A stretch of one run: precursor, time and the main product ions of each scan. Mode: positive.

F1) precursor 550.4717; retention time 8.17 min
111.077 -- 4; 132.992 -- 7; 133.087 -- 6; 153.092 -- 8; 157.098 -- 6; 177.112 -- 7; 183.102 -- 5; 283.176 -- 12; 309.273 -- 5; 311.294 -- 100; 312.293 -- 25; 355.321 -- 5; 389.186 -- 5; 418.852 -- 8; 437.242 -- 5; 442.344 -- 5; 444.376 -- 6; 469.366 -- 6; 489.317 -- 6; 528.012 -- 14; 528.501 -- 13; 533.439 -- 10; 534.438 -- 18; 535.437 -- 5; 538.496 -- 7; 542.415 -- 5; 548.396 -- 5; 550.464 -- 31

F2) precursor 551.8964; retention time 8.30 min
95.008 -- 48; 95.080 -- 59; 113.130 -- 38; 115.962 -- 80; 117.093 -- 54; 133.086 -- 100; 162.907 -- 40; 175.134 -- 44; 276.158 -- 49; 345.043 -- 46; 356.076 -- 39; 378.225 -- 88; 412.355 -- 38; 424.255 -- 37; 479.253 -- 53; 481.276 -- 52; 513.402 -- 54; 526.293 -- 48; 528.490 -- 37; 528.763 -- 37; 533.467 -- 38; 539.487 -- 47; 543.377 -- 50; 549.363 -- 36; 549.395 -- 38; 549.905 -- 37; 551.893 -- 63

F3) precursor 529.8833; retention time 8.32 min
89.061 -- 76; 95.089 -- 53; 100.130 -- 44; 111.120 -- 59; 203.134 -- 79; 210.118 -- 47; 271.157 -- 47; 318.860 -- 54; 340.719 -- 60; 341.338 -- 56; 342.202 -- 42; 373.217 -- 82; 373.993 -- 43; 392.745 -- 60; 414.783 -- 39; 422.236 -- 62; 425.349 -- 38; 457.270 -- 40; 507.276 -- 38; 515.349 -- 72; 521.362 -- 100; 526.419 -- 91; 527.282 -- 44; 527.394 -- 63; 527.437 -- 65; 527.521 -- 44; 527.959 -- 50; 528.313 -- 38

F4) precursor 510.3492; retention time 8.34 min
81.070 -- 4; 89.060 -- 5; 129.053 -- 3; 177.119 -- 5; 197.084 -- 4; 209.078 -- 5; 255.191 -- 4; 257.125 -- 4; 283.184 -- 5; 306.331 -- 3; 309.144 -- 4; 320.175 -- 6; 324.252 -- 5; 333.188 -- 4; 336.367 -- 3; 375.269 -- 5; 421.237 -- 4; 447.729 -- 3; 499.368 -- 4; 508.370 -- 5; 510.346 -- 100

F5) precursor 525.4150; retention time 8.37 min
89.060 -- 5; 133.082 -- 3; 177.113 -- 3; 182.917 -- 2; 190.902 -- 3; 198.168 -- 1; 206.878 -- 1; 221.100 -- 1; 239.153 -- 2; 259.129 -- 3; 265.123 -- 2; 281.195 -- 2; 292.079 -- 2; 329.201 -- 2; 377.824 -- 2; 430.804 -- 2; 434.741 -- 2; 444.732 -- 2; 463.245 -- 1; 476.079 -- 2; 519.067 -- 1; 523.346 -- 12; 523.859 -- 16; 525.414 -- 100

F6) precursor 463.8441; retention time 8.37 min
80.957 -- 48; 133.086 -- 41; 142.166 -- 42; 177.111 -- 45; 188.107 -- 43; 239.145 -- 35; 253.292 -- 31; 254.142 -- 64; 271.147 -- 32; 276.154 -- 44; 309.189 -- 100; 327.136 -- 42; 329.188 -- 67; 329.693 -- 38; 341.349 -- 28; 347.168 -- 28; 421.236 -- 49; 437.246 -- 30; 445.378 -- 32; 445.734 -- 28; 446.381 -- 29; 455.327 -- 83; 455.838 -- 27; 461.274 -- 38

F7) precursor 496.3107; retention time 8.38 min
82.072 -- 8; 83.087 -- 9; 107.027 -- 10; 109.025 -- 8; 153.050 -- 8; 197.090 -- 13; 200.868 -- 9; 221.143 -- 7; 222.141 -- 7; 232.105 -- 6; 235.247 -- 8; 243.115 -- 8; 281.160 -- 6; 313.158 -- 9; 316.202 -- 9; 344.803 -- 11; 351.699 -- 8; 369.343 -- 6; 400.709 -- 7; 428.690 -- 8; 437.249 -- 7; 438.227 -- 6; 446.283 -- 9; 457.205 -- 6; 457.236 -- 7; 490.343 -- 8; 494.310 -- 8; 496.304 -- 100

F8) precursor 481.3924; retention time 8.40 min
107.026 -- 23; 172.072 -- 17; 192.043 -- 13; 210.148 -- 19; 268.818 -- 13; 277.055 -- 18; 308.914 -- 27; 310.921 -- 15; 315.855 -- 18; 366.863 -- 15; 407.336 -- 7; 444.724 -- 12; 479.329 -- 100; 479.827 -- 35; 479.854 -- 27; 481.386 -- 73

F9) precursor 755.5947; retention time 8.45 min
89.059 -- 71; 91.064 -- 26; 111.120 -- 21; 159.099 -- 23; 162.120 -- 20; 165.162 -- 19; 177.112 -- 20; 199.106 -- 17; 265.260 -- 18; 285.279 -- 18; 309.281 -- 18; 339.329 -- 19; 354.797 -- 24; 356.233 -- 18; 397.247 -- 17; 417.319 -- 17; 530.334 -- 17; 574.813 -- 24; 662.324 -- 20; 689.515 -- 31; 702.385 -- 17; 706.587 -- 21; 727.055 -- 22; 727.431 -- 19; 739.198 -- 25; 746.546 -- 21; 751.530 -- 20; 755.589 -- 100

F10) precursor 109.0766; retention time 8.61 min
109.083 -- 100

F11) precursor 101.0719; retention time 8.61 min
100.509 -- 16; 101.070 -- 100

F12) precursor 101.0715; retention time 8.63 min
101.072 -- 100; 101.194 -- 7

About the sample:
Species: Homo sapiens
MS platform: maXis
Sample: material: facial skin swab; clinical group: healthy; extract: ethanol-water 1:1; method: C18 reverse phase, ESI positive, maXis
Title: Shiseido skin samples
Tags: skin, beauty products
